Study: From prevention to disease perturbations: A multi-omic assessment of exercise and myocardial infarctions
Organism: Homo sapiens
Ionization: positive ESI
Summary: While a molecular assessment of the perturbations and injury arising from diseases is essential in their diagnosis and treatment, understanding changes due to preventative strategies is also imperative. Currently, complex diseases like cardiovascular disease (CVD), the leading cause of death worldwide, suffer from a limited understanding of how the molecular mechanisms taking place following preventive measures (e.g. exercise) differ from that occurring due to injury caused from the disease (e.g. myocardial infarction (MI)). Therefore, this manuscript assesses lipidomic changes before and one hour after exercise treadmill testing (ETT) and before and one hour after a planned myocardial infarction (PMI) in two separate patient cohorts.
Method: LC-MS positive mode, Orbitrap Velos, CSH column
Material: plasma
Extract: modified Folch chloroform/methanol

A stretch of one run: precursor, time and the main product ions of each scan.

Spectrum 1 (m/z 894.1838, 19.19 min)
(668.9552) 100
(594.9362) 66
(149.0447) 59
(534.9696) 45
(221.0841) 39
(147.0654) 37
(460.9511) 29
(281.0511) 20
(400.9844) 18
(225.0425) 11
(608.9899) 10
(299.0620) 9
(341.0174) 9
(239.0949) 7
(475.0026) 7
(326.9654) 7
(207.0326) 5
(652.9197) 5
(355.0709) 5
(344.9750) 4
(285.0084) 4
(683.0029) 4

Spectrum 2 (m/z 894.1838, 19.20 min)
(859.1583) 100
(877.0741) 44
(845.0750) 41
(858.5541) 17
(861.0689) 16
(757.0169) 12

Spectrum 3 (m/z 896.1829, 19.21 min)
(670.9533) 100
(149.0448) 64
(596.9354) 59
(147.0652) 49
(536.9683) 42
(221.0840) 35
(669.9565) 22
(462.9494) 21
(668.9587) 19
(281.0508) 16
(535.9722) 16
(534.9675) 15
(594.9418) 14
(595.9339) 12
(223.0802) 12
(460.9488) 10
(151.0417) 9
(225.0437) 9
(400.9861) 9
(184.0718) 9
(150.0433) 9
(461.9484) 8

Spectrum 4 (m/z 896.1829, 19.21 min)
(861.0786) 100
(879.1653) 38
(847.1038) 35
(863.0905) 13
(878.5139) 9
(759.0514) 8

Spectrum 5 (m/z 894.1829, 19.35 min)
(877.0583) 100
(787.0760) 53
(771.0785) 34
(859.1507) 21
(845.1087) 13
(875.7469) 5
(877.8036) 5
(861.1628) 5
(757.1534) 4

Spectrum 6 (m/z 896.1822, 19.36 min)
(879.1354) 100
(789.1404) 43
(773.1528) 25
(877.9066) 16
(861.1800) 14
(847.1713) 12
(788.3094) 12
(772.3225) 6
(863.2373) 5

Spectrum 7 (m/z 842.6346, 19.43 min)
(784.5685) 100
(783.5314) 65
(782.5480) 32
(184.0387) 10

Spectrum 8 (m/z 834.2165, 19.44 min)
(774.5410) 100
(371.0706) 53
(429.0287) 36
(355.0398) 35
(445.0959) 34
(775.5208) 24
(184.0301) 20
(650.5182) 16
(340.9703) 15
(773.6393) 10
(266.9763) 9
(281.0353) 7
(651.5366) 5
(446.9888) 4
(284.9435) 4

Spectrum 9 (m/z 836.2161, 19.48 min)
(184.0126) 100
(371.0648) 73
(776.5357) 64
(447.1114) 56
(355.0410) 54
(373.0703) 52
(431.0472) 45
(429.0668) 43
(357.0206) 40
(372.0950) 40
(445.0996) 36
(430.1039) 25
(446.1241) 24
(356.0519) 22
(341.0127) 21
(342.9653) 18
(266.9521) 15
(777.5059) 14
(269.0028) 13
(185.0750) 12
(775.5344) 10
(281.0764) 9

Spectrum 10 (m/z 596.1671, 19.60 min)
(355.0701) 100
(221.0844) 35
(281.0512) 24
(266.9991) 18
(285.0097) 18
(400.9848) 17
(149.0449) 12
(415.0368) 10
(299.0619) 10
(147.0657) 8
(239.0951) 7

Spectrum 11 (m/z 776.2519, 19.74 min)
(184.0733) 100
(185.0766) 31
(186.0777) 21

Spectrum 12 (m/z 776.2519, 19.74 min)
(184.0430) 100
(390.3067) 58
(391.2885) 49
(185.0191) 45
(186.0566) 34
(757.5146) 27
(386.2799) 19
(447.1812) 16
(371.1873) 15
(385.2752) 14
(373.1208) 12
(372.2339) 12
(445.1277) 10
(446.1912) 9
(357.1240) 8
(355.1774) 8
(431.0491) 8
(746.9594) 7
(436.4340) 7
(356.0909) 7
(651.6505) 6
(716.6330) 6

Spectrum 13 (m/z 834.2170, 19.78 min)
(774.6108) 100
(775.6044) 24
(184.0365) 23
(650.5868) 15
(773.7278) 9
(651.5533) 6

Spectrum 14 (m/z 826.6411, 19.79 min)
(767.5528) 100
(184.0557) 47
(768.6130) 31
(464.4202) 19
(766.7267) 14
(790.6942) 14
(794.6588) 13
(462.4406) 11
(643.6169) 10
(791.6740) 9
(741.6101) 8
(808.5114) 8
(764.6088) 7
(684.7880) 6
(792.6802) 6
(797.3621) 6
(629.6923) 5
(795.8085) 5
(528.4515) 5
(809.3681) 4

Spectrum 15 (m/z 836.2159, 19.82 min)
(184.0799) 100
(819.1688) 82
(776.6589) 15
(729.0884) 11
(787.2313) 10
(818.0821) 8
(713.2184) 7
(185.0297) 6
(777.5828) 5

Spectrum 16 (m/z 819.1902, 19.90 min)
(759.5770) 100
(184.0482) 25
(760.5587) 19
(758.6339) 16
(713.1115) 4

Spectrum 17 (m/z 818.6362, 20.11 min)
(760.6174) 100
(184.0657) 55
(759.5394) 28
(758.5026) 14
(676.8506) 5
(689.8352) 4

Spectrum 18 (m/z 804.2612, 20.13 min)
(755.2368) 100
(237.0549) 21
(754.6235) 14

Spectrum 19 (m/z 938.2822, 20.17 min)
(355.0698) 100
(341.0174) 62
(237.0792) 62
(281.0508) 44
(285.0092) 29
(266.9987) 28
(359.0279) 26
(299.0620) 16
(149.0445) 12
(223.0631) 11
(225.0431) 11
(429.0883) 11
(221.0843) 10
(207.0331) 7
(147.0659) 7
(415.0358) 5
(311.0976) 4

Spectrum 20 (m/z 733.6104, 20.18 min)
(184.0326) 100
(185.0233) 18
(714.5838) 15

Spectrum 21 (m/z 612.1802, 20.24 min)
(357.0674) 100
(355.0699) 60
(356.0702) 38
(221.0841) 37
(281.0510) 20
(402.9822) 19
(149.0447) 17
(283.0481) 15
(223.0805) 14
(266.9989) 14
(285.0094) 14
(417.0350) 13
(287.0065) 11
(268.9962) 11
(222.0846) 10
(147.0654) 10
(282.0517) 8
(299.0615) 8
(239.0947) 7
(401.9847) 7
(400.9840) 7
(267.9995) 6

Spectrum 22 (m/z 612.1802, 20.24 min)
(357.0312) 100
(355.1030) 61
(356.0815) 41
(579.1197) 10
(373.0558) 6
(221.1044) 5
(595.0994) 4
(281.0553) 4

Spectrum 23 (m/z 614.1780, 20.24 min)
(357.0674) 100
(359.0652) 58
(358.0675) 49
(223.0807) 31
(221.0842) 31
(283.0482) 29
(356.0698) 28
(268.9962) 23
(355.0697) 22
(149.0448) 20
(287.0061) 20
(404.9794) 20
(402.9824) 18
(222.0846) 17
(147.0654) 13
(281.0505) 13
(301.0584) 12
(282.0513) 11
(403.9821) 11
(266.9988) 11
(151.0414) 11
(419.0315) 11

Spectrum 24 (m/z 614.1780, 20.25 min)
(357.0857) 100
(359.0498) 65
(358.0739) 52
(356.1270) 32
(355.1302) 21
(581.1066) 12
(597.1194) 6
(283.0424) 5
(373.0879) 5
(223.1067) 4

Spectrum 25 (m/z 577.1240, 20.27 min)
(221.0842) 100
(400.9841) 56
(281.0505) 51
(149.0446) 48
(355.0696) 45
(147.0654) 30
(299.0618) 25
(266.9986) 19
(239.0942) 18
(415.0394) 15
(285.0087) 15
(326.9648) 13
(344.9743) 9
(418.9968) 7
(489.0514) 6
(109.1014) 6
(152.8175) 5
(533.9698) 5
(119.1213) 5
(193.8549) 5
(258.8500) 4
(102.1124) 4

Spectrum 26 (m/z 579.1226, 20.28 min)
(357.1476) 100
(221.0942) 100
(417.0770) 80
(355.2187) 59
(356.1553) 52
(491.1322) 51
(223.0491) 50
(283.0768) 36
(281.1678) 29
(222.0595) 26
(490.2152) 16
(416.0408) 15
(239.2069) 15
(415.1188) 12
(282.0005) 10
(301.1822) 6
(241.1682) 5
(342.0920) 5
(247.9493) 4
(240.2685) 4
(299.1691) 4

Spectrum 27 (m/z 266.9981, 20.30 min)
(251.0767) 100
(176.0986) 24
(252.9147) 21
(240.8472) 8
(146.1758) 8
(191.0309) 7
(249.1648) 7

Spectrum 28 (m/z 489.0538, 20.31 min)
(400.9840) 100
(418.9951) 16
(149.0446) 15
(147.0655) 9

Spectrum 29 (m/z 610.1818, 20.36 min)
(355.0699) 100
(221.0843) 33
(281.0511) 23
(400.9846) 16
(285.0095) 16
(266.9989) 16
(149.0448) 12
(415.0367) 10
(299.0617) 10
(147.0656) 7
(239.0949) 6

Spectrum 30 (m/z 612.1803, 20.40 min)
(357.0672) 100
(355.0696) 63
(221.0840) 40
(356.0701) 39
(402.9820) 22
(281.0508) 21
(149.0445) 18
(283.0480) 16
(223.0804) 15
(266.9987) 14
(285.0092) 14
(287.0065) 13
(417.0344) 12
(147.0654) 11
(268.9956) 11
(222.0842) 10
(299.0616) 10
(282.0512) 8
(301.0587) 8
(401.9845) 7
(239.0948) 7
(400.9826) 6

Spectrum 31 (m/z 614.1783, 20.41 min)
(357.0673) 100
(359.0650) 64
(358.0674) 44
(221.0840) 30
(223.0806) 28
(283.0479) 28
(356.0708) 26
(268.9958) 21
(287.0066) 20
(149.0448) 17
(355.0692) 17
(222.0848) 15
(404.9799) 13
(402.9814) 13
(147.0653) 11
(419.0322) 11
(301.0591) 11
(281.0512) 11
(403.9827) 11
(151.0411) 10
(266.9987) 10
(282.0502) 10

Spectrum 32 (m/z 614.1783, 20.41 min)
(357.0428) 100
(359.0429) 67
(358.0527) 49
(356.0742) 26
(355.0426) 23
(581.1389) 11
(597.1887) 9
(373.1303) 6
(283.0386) 5
(223.0591) 5
(375.0229) 4

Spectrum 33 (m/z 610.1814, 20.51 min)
(355.0698) 100
(221.0842) 40
(281.0510) 28
(285.0095) 22
(266.9988) 22
(400.9843) 20
(149.0447) 15
(299.0616) 12
(415.0365) 11
(147.0655) 9
(239.0948) 8
(326.9656) 5

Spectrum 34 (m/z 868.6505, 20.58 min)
(810.5678) 100
(809.5636) 20
(808.6663) 10

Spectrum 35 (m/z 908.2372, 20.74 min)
(355.0699) 100
(341.0174) 46
(281.0510) 45
(285.0094) 23
(266.9989) 23
(359.0282) 20
(299.0616) 18
(223.0636) 18
(429.0881) 11
(225.0427) 9
(207.0323) 7
(149.0448) 7
(147.0657) 5
(371.1006) 4

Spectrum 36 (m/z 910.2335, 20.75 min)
(355.0696) 100
(357.0672) 54
(281.0509) 53
(356.0699) 51
(341.0171) 44
(266.9987) 29
(285.0092) 28
(299.0615) 24
(343.0151) 23
(223.0634) 22
(342.0180) 22
(359.0285) 18
(282.0514) 17
(283.0482) 15
(225.0430) 14
(149.0445) 13
(308.0657) 12
(207.0326) 11
(268.9959) 10
(286.0089) 10
(267.9989) 9
(360.0292) 9

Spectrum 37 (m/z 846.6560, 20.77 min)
(184.0394) 100
(808.5510) 90
(788.6174) 48
(787.5424) 47
(413.2112) 18
(758.1046) 16
(663.5897) 11
(809.5396) 11
(684.0884) 6
(557.4512) 6
(786.6824) 5
(562.4208) 4

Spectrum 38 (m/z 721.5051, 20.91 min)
(184.0730) 100
(185.0765) 24
(186.0774) 11

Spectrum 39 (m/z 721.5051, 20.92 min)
(184.0271) 100
(185.1481) 28
(721.5139) 13
(186.0789) 11
(597.6318) 8
(575.5540) 4

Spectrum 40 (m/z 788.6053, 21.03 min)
(184.0320) 100
(185.0343) 23
(504.2502) 11
(186.0293) 8
(745.4991) 7

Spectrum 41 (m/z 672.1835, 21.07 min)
(343.0153) 100
(341.0173) 100
(342.0177) 64
(221.0841) 56
(357.0670) 48
(359.0284) 46
(355.0699) 46
(361.0258) 45
(149.0447) 41
(431.0868) 27
(356.0701) 26
(360.0290) 25
(225.0431) 24
(147.0655) 22
(281.0509) 20
(223.0804) 20
(207.0323) 19
(285.0093) 18
(402.9822) 18
(266.9990) 18
(222.0846) 16
(429.0865) 13

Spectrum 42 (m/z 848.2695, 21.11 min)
(184.0245) 100
(371.0239) 99
(445.0482) 75
(355.0488) 65
(429.0266) 42
(341.0029) 24
(519.0779) 22
(281.0313) 20
(266.9398) 17
(185.0790) 16
(503.1352) 12
(788.5463) 11
(799.1794) 10
(297.0221) 8
(237.0610) 7
(284.9611) 6
(789.6136) 6
(359.0133) 5
(298.9143) 5

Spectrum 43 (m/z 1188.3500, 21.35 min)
(769.7538) 100
(768.5543) 53
(790.2874) 50
(861.9025) 34
(938.5541) 27
(774.6971) 25
(878.1653) 23
(934.8050) 22
(770.5327) 21
(782.0736) 21
(1129.6562) 19
(791.1270) 19
(1169.7399) 18
(1102.7257) 17
(466.5151) 17
(710.5601) 17
(563.9668) 16
(528.4149) 14
(1026.3661) 14
(1106.9917) 14
(771.7966) 12
(1084.8840) 12

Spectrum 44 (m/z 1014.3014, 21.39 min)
(237.0792) 100
(355.0700) 96
(341.0173) 70
(281.0507) 64
(357.0675) 45
(266.9985) 44
(356.0702) 44
(285.0094) 42
(343.0155) 33
(342.0182) 31
(299.0621) 28
(359.0284) 25
(149.0447) 24
(238.0793) 21
(225.0439) 19
(283.0484) 18
(207.0319) 17
(223.0630) 17
(282.0515) 17
(267.9994) 16
(221.0842) 15
(286.0079) 15

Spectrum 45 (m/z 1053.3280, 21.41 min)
(965.1652) 100
(891.0858) 32
(968.6219) 20
(768.5618) 19
(1015.6968) 19
(686.5159) 19
(1034.2833) 16
(994.5442) 14
(995.6287) 13
(834.7833) 12
(988.8568) 11
(846.7448) 10
(992.8328) 10
(609.1795) 8
(991.6089) 8
(1035.7708) 8
(1029.8710) 8
(864.8917) 7
(749.4594) 7
(1003.5866) 6
(1036.8809) 6
(905.3560) 6

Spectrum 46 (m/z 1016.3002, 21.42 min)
(967.1626) 100
(505.0308) 44
(431.1094) 42
(966.2924) 35
(981.2527) 35
(430.0626) 23
(506.0461) 22
(429.0234) 22
(355.0219) 20
(282.9764) 19
(357.0357) 19
(504.0519) 18
(507.0294) 18
(965.4360) 15
(503.0508) 15
(356.0593) 14
(281.0423) 14
(432.0600) 13
(433.0384) 12
(343.0306) 11
(980.1239) 10
(447.0234) 9

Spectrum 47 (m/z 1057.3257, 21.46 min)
(1039.5389) 100
(819.5521) 78
(823.8578) 72
(911.6789) 69
(778.4313) 58
(805.8242) 39
(1013.9327) 36
(999.5645) 33
(1023.5633) 31
(1014.6290) 29
(1021.1228) 28
(477.1181) 26
(828.6096) 26
(998.9324) 25
(894.1144) 23
(953.1888) 21
(768.8642) 19
(835.2543) 18
(1006.6798) 16
(392.3134) 14
(833.2693) 13
(805.0620) 13

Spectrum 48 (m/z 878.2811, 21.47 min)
(829.2242) 100
(237.1589) 22
(829.9222) 10
(828.2678) 9
(607.1290) 7

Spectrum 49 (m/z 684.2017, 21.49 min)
(341.0172) 100
(355.0696) 49
(359.0280) 43
(221.0841) 37
(429.0877) 31
(149.0445) 19
(225.0426) 17
(281.0511) 16
(400.9857) 12
(147.0652) 11
(207.0323) 10
(285.0087) 9
(266.9987) 9
(239.0946) 8
(299.0614) 7
(223.0634) 6
(475.0011) 5

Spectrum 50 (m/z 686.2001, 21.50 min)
(343.0154) 100
(341.0175) 93
(221.0843) 56
(357.0676) 55
(342.0179) 54
(355.0700) 48
(361.0258) 43
(431.0868) 42
(359.0284) 40
(149.0448) 36
(356.0703) 30
(225.0431) 26
(360.0287) 23
(429.0882) 22
(281.0510) 21
(147.0655) 21
(223.0800) 20
(207.0324) 19
(402.9825) 19
(430.0893) 17
(222.0848) 15
(266.9989) 14

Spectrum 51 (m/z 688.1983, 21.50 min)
(343.0156) 100
(357.0680) 46
(344.0158) 44
(361.0261) 41
(342.0182) 40
(345.0137) 38
(221.0845) 38
(341.0177) 35
(223.0806) 29
(149.0449) 29
(358.0681) 21
(356.0708) 21
(431.0873) 20
(359.0612) 19
(222.0851) 19
(362.0266) 19
(360.0292) 18
(225.0435) 17
(355.0703) 17
(433.0851) 17
(147.0657) 17
(283.0485) 16

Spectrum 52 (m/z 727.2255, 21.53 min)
(709.6260) 100
(683.7056) 67
(708.7087) 26
(521.4238) 22
(641.6266) 20
(602.5600) 17
(716.8643) 16
(691.6677) 15
(625.2656) 14
(684.7078) 14
(453.2602) 14
(429.6808) 13
(493.4991) 13
(390.2548) 12
(391.0829) 12
(601.9365) 11
(579.3660) 11
(386.4110) 11
(710.4960) 11
(388.3309) 9
(603.9180) 7
(414.1935) 5

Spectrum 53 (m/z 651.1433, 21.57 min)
(355.1052) 100
(489.0636) 92
(429.1390) 90
(221.1094) 83
(563.1367) 41
(579.6103) 39
(423.3952) 25
(633.5564) 25
(415.0410) 18
(431.0653) 16
(281.0524) 15
(295.2130) 14
(547.5292) 12
(632.6945) 12
(563.7589) 11
(489.6963) 11
(239.2044) 11
(543.4973) 11
(634.5487) 10
(354.1158) 7
(345.0451) 6
(301.0945) 6

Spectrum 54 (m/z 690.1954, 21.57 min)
(343.0151) 100
(344.0154) 96
(345.0130) 95
(359.0644) 53
(358.0673) 51
(357.0675) 48
(223.0807) 46
(361.0270) 42
(362.0265) 40
(342.0178) 40
(221.0842) 39
(433.0838) 35
(346.0124) 33
(149.0444) 33
(363.0240) 32
(222.0847) 28
(227.0390) 27
(432.0872) 27
(434.0840) 24
(283.0489) 23
(151.0419) 21
(225.0435) 20

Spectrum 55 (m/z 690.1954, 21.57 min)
(433.0641) 100
(432.0837) 84
(434.0510) 62
(431.1118) 58
(435.0252) 29
(358.0532) 17
(359.0238) 16
(357.0762) 16
(430.0887) 15
(344.0201) 10
(344.9973) 10
(343.0128) 10
(360.0359) 7
(356.0652) 6
(361.0366) 5
(429.1242) 4
(345.9870) 4

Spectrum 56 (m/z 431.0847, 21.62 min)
(342.9799) 100
(342.0201) 29
(341.0500) 22
(360.9829) 11
(360.0230) 4

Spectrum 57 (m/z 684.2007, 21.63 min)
(341.0175) 100
(355.0700) 54
(359.0284) 42
(221.0843) 40
(429.0883) 32
(149.0448) 19
(281.0510) 18
(225.0429) 17
(400.9844) 14
(207.0324) 12
(147.0656) 12
(285.0096) 10
(266.9989) 10
(299.0616) 8
(239.0949) 8
(475.0031) 6
(223.0635) 5

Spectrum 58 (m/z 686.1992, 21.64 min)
(341.0174) 100
(343.0154) 83
(342.0178) 66
(221.0841) 62
(355.0699) 52
(357.0670) 48
(359.0283) 45
(361.0257) 39
(431.0865) 38
(149.0447) 37
(356.0703) 33
(360.0286) 27
(225.0430) 25
(147.0655) 23
(430.0889) 23
(429.0879) 21
(281.0509) 21
(207.0322) 19
(222.0850) 18
(223.0794) 16
(285.0094) 15
(402.9814) 14

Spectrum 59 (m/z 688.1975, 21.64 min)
(343.0150) 100
(342.0175) 53
(344.0152) 52
(357.0673) 51
(361.0255) 50
(221.0840) 46
(341.0173) 45
(345.0127) 36
(431.0867) 32
(223.0804) 31
(356.0702) 30
(149.0446) 29
(358.0680) 27
(222.0846) 25
(359.0584) 21
(362.0266) 21
(432.0857) 20
(355.0691) 20
(360.0288) 20
(147.0653) 20
(433.0847) 19
(225.0432) 18

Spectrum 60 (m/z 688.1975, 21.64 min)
(431.0979) 100
(433.0898) 77
(432.1088) 71
(430.0897) 34
(357.1000) 24
(429.0797) 19
(343.0565) 17
(358.0702) 12
(359.0873) 10
(356.0757) 9
(355.1815) 7
(344.0356) 7
(341.0185) 7
(342.1000) 6
(345.0363) 5

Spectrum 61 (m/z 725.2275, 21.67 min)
(601.5604) 100
(681.5343) 41
(682.4743) 17
(579.6509) 10
(707.6779) 9
(600.9217) 8
(544.6224) 7
(706.9630) 4

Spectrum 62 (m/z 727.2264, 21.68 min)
(683.4684) 100
(602.5276) 96
(710.5997) 42
(684.6402) 32
(603.5547) 20
(709.6055) 16
(563.5381) 16
(580.5673) 13
(601.5853) 12
(429.3527) 10
(708.8120) 6
(691.7394) 5
(394.3849) 5
(585.7265) 5
(704.0556) 5
(581.5333) 4
(667.7807) 4
(564.7570) 4

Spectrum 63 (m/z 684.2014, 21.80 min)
(341.0175) 100
(355.0699) 54
(359.0282) 42
(221.0842) 39
(429.0881) 33
(149.0447) 19
(225.0428) 18
(281.0509) 18
(400.9844) 14
(207.0323) 12
(147.0655) 12
(266.9988) 11
(285.0094) 10
(239.0948) 7
(299.0615) 7
(475.0027) 6
(223.0634) 6
